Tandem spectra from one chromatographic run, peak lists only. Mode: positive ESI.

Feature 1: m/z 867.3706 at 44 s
{"Mz": [415.2123, 451.7305, 453.1676, 454.0591, 454.2518, 454.3952, 454.7229, 454.8835, 455.0653, 867.3741], "rel_int": [27, 40, 1000, 40, 40, 72, 54, 75, 21, 376]}

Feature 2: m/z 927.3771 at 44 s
{"Mz": [451.7379, 453.1688, 471.1747, 513.1240, 513.1799, 867.3640, 927.3898], "rel_int": [11, 1000, 11, 14, 199, 102, 127]}

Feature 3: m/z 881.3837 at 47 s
{"Mz": [415.2113, 429.2253, 437.1935, 446.2539, 453.1682, 467.1842, 851.3966, 860.3695, 860.4381, 881.3862], "rel_int": [43, 222, 373, 107, 232, 1000, 20, 16, 70, 187]}

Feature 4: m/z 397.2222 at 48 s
{"Mz": [119.0863, 133.0641, 175.0152, 290.2686, 313.1214, 314.1242, 331.1316, 369.1842, 370.1891, 387.1931], "rel_int": [739, 115, 440, 183, 261, 287, 868, 134, 388, 1000]}

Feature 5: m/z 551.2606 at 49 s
{"Mz": [331.1321, 387.1957, 395.1039, 433.1532, 437.1933, 451.1661, 453.1670, 493.2131, 510.2380, 551.2648], "rel_int": [276, 148, 302, 182, 792, 874, 190, 1000, 174, 378]}

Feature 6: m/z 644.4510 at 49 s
{"Mz": [230.2482, 331.1331, 395.1029, 437.1927, 451.1664, 453.1691, 493.2132, 510.2448, 551.2642, 644.4530], "rel_int": [1000, 37, 52, 139, 163, 58, 155, 30, 128, 272]}

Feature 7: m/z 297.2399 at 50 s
{"Mz": [135.1196, 149.0214, 150.0259, 191.1781, 209.1548, 209.1891, 212.2363, 274.1681, 274.2752, 279.2357], "rel_int": [76, 372, 372, 138, 154, 272, 640, 109, 1000, 122]}

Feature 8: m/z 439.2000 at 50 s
{"Mz": [119.0865, 149.0240, 150.0262, 209.1875, 212.2371, 261.1165, 274.2747, 279.2310, 297.2008, 439.2007], "rel_int": [102, 61, 63, 55, 138, 25, 233, 45, 25, 1000]}

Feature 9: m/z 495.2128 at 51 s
{"Mz": [165.0315, 297.1221, 353.1897, 391.1436, 435.1674, 437.1889, 447.2044, 453.1679, 464.2390, 495.2131], "rel_int": [26, 22, 53, 23, 20, 35, 338, 1000, 17, 290]}

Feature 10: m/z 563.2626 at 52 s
{"Mz": [59.0624, 331.1307, 377.0923, 387.1939, 395.1028, 433.1573, 449.1506, 451.1658, 524.2596, 563.2667], "rel_int": [48, 141, 57, 94, 182, 76, 73, 1000, 133, 207]}

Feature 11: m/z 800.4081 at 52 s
{"Mz": [119.0856, 369.1831, 386.2063, 415.2119, 432.2390, 449.1494, 451.1647, 563.2658, 563.3699, 800.4175], "rel_int": [119, 523, 376, 1000, 308, 155, 650, 438, 187, 167]}

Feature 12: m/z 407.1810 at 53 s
{"Mz": [212.2338, 221.1167, 227.0481, 235.1490, 287.0676, 304.2987, 343.1328, 351.0975, 399.1964, 407.1825], "rel_int": [64, 70, 64, 39, 82, 453, 349, 40, 255, 1000]}

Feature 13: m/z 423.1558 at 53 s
{"Mz": [133.0658, 279.1231, 304.3026, 343.1309, 350.0952, 399.1937, 406.1602, 407.1850, 413.2029, 423.1572], "rel_int": [143, 158, 219, 190, 56, 161, 94, 823, 154, 1000]}

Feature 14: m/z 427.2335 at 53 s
{"Mz": [59.0632, 279.1182, 304.2988, 343.1306, 399.1957, 406.1591, 407.1812, 413.2002, 423.1576, 427.2359], "rel_int": [373, 83, 108, 105, 84, 96, 501, 93, 1000, 458]}

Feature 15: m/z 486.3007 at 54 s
{"Mz": [88.1131, 407.1887, 435.1685, 451.1573, 455.1709, 455.2542, 457.1774, 457.2530, 484.3091, 486.3038], "rel_int": [408, 56, 75, 148, 732, 567, 60, 745, 1000, 538]}

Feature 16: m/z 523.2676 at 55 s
{"Mz": [337.0260, 393.0873, 394.0901, 449.1505, 450.1536, 455.1712, 455.2534, 457.2543, 484.3088, 486.3015], "rel_int": [62, 173, 251, 250, 1000, 255, 261, 263, 434, 303]}

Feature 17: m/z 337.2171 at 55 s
{"Mz": [59.0628, 133.0657, 157.1022, 187.1164, 198.9943, 251.1310, 261.1165, 301.1410, 301.2582, 337.2176], "rel_int": [418, 121, 22, 27, 23, 43, 41, 1000, 21, 206]}

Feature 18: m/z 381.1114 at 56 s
{"Mz": [102.1288, 163.0750, 343.1530, 360.1795, 360.2018, 365.1357, 365.2226, 381.1093], "rel_int": [11, 220, 123, 18, 22, 1000, 14, 408]}

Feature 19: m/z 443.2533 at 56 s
{"Mz": [59.0625, 119.0857, 133.0653, 135.0804, 251.1275, 263.1280, 365.1366, 397.2012, 414.2280, 443.2533], "rel_int": [356, 177, 74, 146, 133, 469, 63, 1000, 327, 229]}

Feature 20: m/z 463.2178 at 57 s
{"Mz": [59.0625, 147.1175, 251.1262, 263.1280, 381.1044, 385.2072, 397.2028, 414.2277, 443.2530, 463.2153], "rel_int": [290, 61, 177, 385, 139, 74, 1000, 334, 497, 297]}

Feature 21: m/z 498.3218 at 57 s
{"Mz": [102.1283, 251.1272, 263.1278, 365.1375, 397.2024, 414.2198, 443.1097, 443.2539, 463.2089, 463.2867], "rel_int": [191, 146, 355, 152, 1000, 320, 103, 467, 520, 109]}

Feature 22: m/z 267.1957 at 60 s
{"Mz": [55.0589, 57.0725, 93.0707, 98.9850, 119.0914, 127.0826, 155.0421, 155.0506, 211.1058], "rel_int": [59, 119, 153, 1000, 43, 134, 49, 295, 344]}

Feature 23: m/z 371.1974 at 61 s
{"Mz": [59.0626, 157.1006, 185.1343, 256.2626, 315.1365, 318.3008, 335.1257, 351.0996, 351.2157, 371.2008], "rel_int": [1000, 35, 43, 33, 64, 169, 302, 875, 74, 305]}

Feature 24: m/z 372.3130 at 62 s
{"Mz": [59.0623, 85.0286, 133.0645, 185.1323, 315.1327, 318.2997, 335.1270, 337.1776, 351.0992, 372.3105], "rel_int": [382, 88, 111, 73, 136, 137, 238, 115, 591, 1000]}

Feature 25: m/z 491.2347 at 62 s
{"Mz": [59.0623, 133.0643, 159.1167, 187.1106, 233.1180, 337.1779, 372.3105, 383.1877, 400.2408, 491.2376], "rel_int": [221, 367, 329, 773, 443, 252, 628, 218, 1000, 514]}

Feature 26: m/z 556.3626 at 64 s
{"Mz": [159.0815, 173.1343, 201.1266, 215.1432, 219.1382, 313.1210, 321.2377, 369.1882, 386.2119, 556.3668], "rel_int": [110, 77, 79, 411, 96, 1000, 302, 412, 485, 70]}

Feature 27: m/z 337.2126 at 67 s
{"Mz": [59.0630, 133.0650, 149.0237, 205.0850, 299.2574, 300.2616, 301.1434, 313.1443, 317.1168, 337.2172], "rel_int": [841, 104, 1000, 288, 228, 71, 151, 586, 125, 298]}

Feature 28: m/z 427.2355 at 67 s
{"Mz": [59.0625, 133.0648, 149.0226, 205.0842, 299.2603, 301.1392, 313.1429, 317.1115, 337.2218, 427.2351], "rel_int": [996, 195, 890, 411, 492, 284, 1000, 242, 796, 818]}

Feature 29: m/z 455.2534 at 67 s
{"Mz": [59.0630, 149.0249, 205.0895, 299.2629, 301.1412, 313.1436, 317.1150, 337.2143, 427.2362, 455.2544], "rel_int": [1000, 148, 107, 67, 88, 292, 125, 224, 444, 424]}

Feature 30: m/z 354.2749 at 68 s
{"Mz": [59.0535, 88.1132, 133.0643, 159.1180, 175.1241, 231.1027, 309.1707, 309.2070, 337.2228, 354.2792], "rel_int": [142, 1000, 341, 113, 144, 291, 154, 305, 295, 311]}

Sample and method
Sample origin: Mus musculus
Sample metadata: material: retinal tissue; genotype: wild type; time: 1 year old
Study: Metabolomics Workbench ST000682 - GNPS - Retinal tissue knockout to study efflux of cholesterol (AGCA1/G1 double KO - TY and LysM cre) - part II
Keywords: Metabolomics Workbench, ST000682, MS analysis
